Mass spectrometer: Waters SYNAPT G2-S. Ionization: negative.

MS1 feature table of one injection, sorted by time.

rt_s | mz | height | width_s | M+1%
447 | 584.241 | 4.1e2 | 6 | -
448 | 304.119 | 2.2e3 | 4 | -
448 | 365.233 | 1.1e3 | 3 | -
448 | 480.277 | 7.7e2 | 7 | -
448 | 545.313 | 6.8e2 | 8 | -
448 | 502.284 | 6.0e2 | 12 | -
448 | 638.206 | 5.2e2 | 4 | -
449 | 675.336 | 3.9e3 | 5 | 46
449 | 501.321 | 2.3e3 | 5 | -
449 | 743.322 | 2.1e3 | 5 | -
449 | 357.083 | 8.2e2 | 4 | -
449 | 549.306 | 7.0e2 | 8 | -
449 | 480.176 | 5.2e2 | 7 | -
449 | 485.289 | 5.0e2 | 8 | -
449 | 492.178 | 3.9e2 | 9 | -
450 | 269.130 | 2.4e3 | 5 | -
450 | 403.087 | 2.2e3 | 5 | -
450 | 731.359 | 1.9e3 | 7 | 36
450 | 271.155 | 1.4e3 | 4 | -
450 | 510.288 | 1.1e3 | 9 | 47
450 | 346.194 | 6.5e2 | 4 | -
452 | 621.325 | 2.2e3 | 5 | -
452 | 729.342 | 1.6e3 | 5 | -
452 | 543.298 | 1.2e3 | 6 | -
452 | 375.183 | 6.0e2 | 8 | -
452 | 374.164 | 5.3e2 | 5 | -
452 | 333.132 | 5.2e2 | 24 | -
452 | 471.075 | 4.2e2 | 5 | -
453 | 508.145 | 3.5e3 | 5 | -
453 | 517.315 | 2.9e3 | 5 | -
453 | 530.126 | 1.9e3 | 4 | -
453 | 420.191 | 1.7e3 | 6 | -
453 | 375.274 | 1.4e3 | 6 | -
453 | 476.245 | 1.2e3 | 6 | 32
453 | 547.287 | 1.1e3 | 5 | -
453 | 379.176 | 8.8e2 | 5 | -
453 | 459.164 | 8.1e2 | 5 | -
453 | 443.262 | 6.9e2 | 6 | -
453 | 249.111 | 5.7e2 | 7 | -
453 | 471.240 | 4.5e2 | 13 | -
454 | 199.134 | 1.3e3 | 4 | -
454 | 394.168 | 1.0e3 | 4 | -
454 | 494.192 | 8.7e2 | 4 | -
455 | 554.313 | 3.4e3 | 6 | 37
455 | 489.320 | 3.2e3 | 6 | 30
455 | 391.211 | 2.5e3 | 4 | -
455 | 557.306 | 2.1e3 | 3 | -
455 | 318.131 | 1.4e3 | 28 | 38
455 | 372.184 | 7.1e2 | 11 | -
455 | 289.120 | 6.0e2 | 21 | -
455 | 291.198 | 5.0e2 | 23 | -
456 | 492.277 | 3.5e3 | 5 | 29
456 | 217.048 | 3.2e3 | 4 | -
456 | 149.061 | 2.6e3 | 4 | -
456 | 363.216 | 1.4e3 | 4 | -
456 | 647.341 | 1.4e3 | 5 | -
456 | 491.191 | 5.7e2 | 4 | -
456 | 325.626 | 4.9e2 | 8 | -
456 | 232.925 | 4.6e2 | 37 | -
457 | 637.295 | 3.1e3 | 3 | -
457 | 586.298 | 2.6e3 | 4 | -
457 | 329.232 | 2.0e3 | 4 | -
457 | 599.285 | 1.3e3 | 10 | 44
457 | 657.245 | 7.1e2 | 30 | -
457 | 397.219 | 6.2e2 | 6 | -
457 | 399.218 | 4.5e2 | 7 | -
457 | 667.271 | 4.4e2 | 8 | -
458 | 545.272 | 2.8e3 | 7 | 44
458 | 353.232 | 1.6e3 | 5 | -
458 | 344.152 | 1.6e3 | 5 | -
458 | 659.339 | 8.5e2 | 7 | -
458 | 281.121 | 5.5e2 | 15 | 55
458 | 488.307 | 5.1e2 | 14 | -
458 | 463.204 | 4.9e2 | 5 | -
459 | 486.212 | 5.9e2 | 9 | 36
460 | 279.019 | 3.0e3 | 4 | -
460 | 707.292 | 2.2e3 | 4 | -
460 | 605.224 | 8.9e2 | 9 | -
460 | 418.177 | 4.0e2 | 7 | -
461 | 515.298 | 2.2e3 | 7 | 30
461 | 492.226 | 1.7e3 | 6 | -
461 | 349.201 | 1.1e3 | 4 | -
461 | 238.077 | 9.1e2 | 26 | -
461 | 905.530 | 8.6e2 | 7 | -
461 | 78.959 | 7.6e2 | 9 | -
461 | 614.269 | 4.4e2 | 10 | -
463 | 571.323 | 3.3e3 | 5 | 28
463 | 647.341 | 3.1e3 | 5 | 24
463 | 556.329 | 2.4e3 | 9 | 31
463 | 353.113 | 2.0e3 | 8 | -
463 | 165.979 | 1.9e3 | 5 | -
463 | 487.305 | 1.1e3 | 17 | -
463 | 715.326 | 8.8e2 | 6 | -
463 | 443.081 | 7.6e2 | 10 | -
463 | 583.285 | 6.6e2 | 6 | -
463 | 232.924 | 5.5e2 | 38 | -
463 | 624.319 | 4.7e2 | 6 | -
463 | 658.249 | 4.4e2 | 22 | -
464 | 478.262 | 2.5e3 | 7 | 30
464 | 635.276 | 4.2e2 | 13 | -
